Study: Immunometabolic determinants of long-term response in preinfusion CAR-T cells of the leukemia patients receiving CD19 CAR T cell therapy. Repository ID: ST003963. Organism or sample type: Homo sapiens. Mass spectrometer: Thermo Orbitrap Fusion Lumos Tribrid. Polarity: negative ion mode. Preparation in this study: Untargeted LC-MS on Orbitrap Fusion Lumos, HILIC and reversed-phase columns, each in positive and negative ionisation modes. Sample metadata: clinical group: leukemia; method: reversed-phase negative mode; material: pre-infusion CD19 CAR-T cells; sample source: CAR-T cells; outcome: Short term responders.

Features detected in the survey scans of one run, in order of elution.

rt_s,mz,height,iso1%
132,129.9365,1.0e5,-
133,199.8063,2.7e5,-
133,209.8335,1.6e5,-
133,197.9034,1.0e5,-
133,163.8471,5.9e4,-
133,125.8734,2.0e5,-
134,118.9270,1.1e5,-
134,219.8626,4.4e4,-
135,217.8656,2.7e5,-
136,225.8974,3.4e5,-
136,129.0195,8.8e4,-
136,241.8922,8.4e4,-
136,202.0612,1.4e5,-
136,261.8511,1.3e5,-
136,161.8501,5.7e4,-
137,173.9264,1.4e5,-
137,127.8704,1.3e5,-
138,111.0201,1.1e5,-
139,126.9052,1.9e5,-
139,128.0356,1.4e5,-
139,157.8633,1.4e5,-
139,118.9270,1.1e5,-
140,352.8539,1.6e5,-
140,114.9342,1.6e5,-
140,135.9022,1.1e5,-
140,239.9031,6.8e4,-
140,540.0540,6.5e4,26
140,117.0194,1.1e5,-
141,129.9365,9.4e4,-
142,146.9236,6.1e4,-
142,113.0245,5.0e4,-
143,125.8734,2.0e5,-
143,126.9052,1.7e5,-
143,118.9269,1.0e5,-
143,159.8603,8.7e4,-
146,118.9270,1.1e5,-
148,227.8945,1.0e5,-
148,236.9292,6.1e4,-
149,233.9309,8.3e4,-
150,202.0580,1.3e5,-
150,420.8413,8.3e4,15
150,126.9052,1.8e5,-
150,114.9342,1.4e5,-
150,122.0249,1.2e5,-
150,117.0194,1.0e5,-
150,102.9489,7.2e4,-
153,114.9342,1.4e5,-
153,127.0150,1.3e5,-
153,118.9270,8.7e4,-
153,202.0548,6.8e4,-
153,258.9159,5.0e4,-
154,174.9563,1.5e5,-
154,202.4735,6.1e4,-
155,202.0898,2.1e5,-
155,307.8562,1.3e5,-
155,118.9270,8.5e4,-
156,198.9375,9.1e4,-
156,336.8590,5.6e4,-
158,114.9342,1.3e5,-
158,202.1023,6.1e4,-
160,126.9050,1.9e5,-
160,255.9382,1.3e5,-
160,237.9719,8.6e4,-
160,382.8947,5.8e4,-
160,202.4760,5.3e4,-
160,116.9328,4.4e4,-
160,176.9795,1.5e5,-
160,222.9694,5.3e4,-
160,412.9353,4.9e4,-
161,463.0302,8.6e4,-
161,309.0421,8.2e4,-
161,363.9953,6.1e4,-
161,143.0264,5.8e4,-
161,285.8800,2.5e5,8
161,331.9844,1.2e5,-
161,241.0032,8.4e4,-
161,201.6863,6.4e4,-
161,279.8906,6.2e4,-
161,271.9328,6.0e4,-
161,228.9769,5.2e4,-
161,409.1120,4.5e4,-
162,117.9288,2.8e5,-
162,440.0414,2.6e5,16
162,202.0610,1.7e5,-
162,210.9402,1.4e5,-
162,260.9621,1.3e5,-
162,291.8918,1.2e5,17
162,294.0123,1.2e5,-
162,241.9408,9.7e4,-
162,471.9788,9.1e4,31
162,808.3127,8.6e4,-
162,615.0047,7.3e4,57
162,202.0995,7.2e4,-
162,249.9033,6.8e4,-
162,301.0112,6.1e4,-
162,206.0214,5.8e4,-
162,203.9660,3.0e5,-
162,239.9436,2.6e5,-
162,462.0235,1.7e5,-
162,353.9665,5.6e4,-
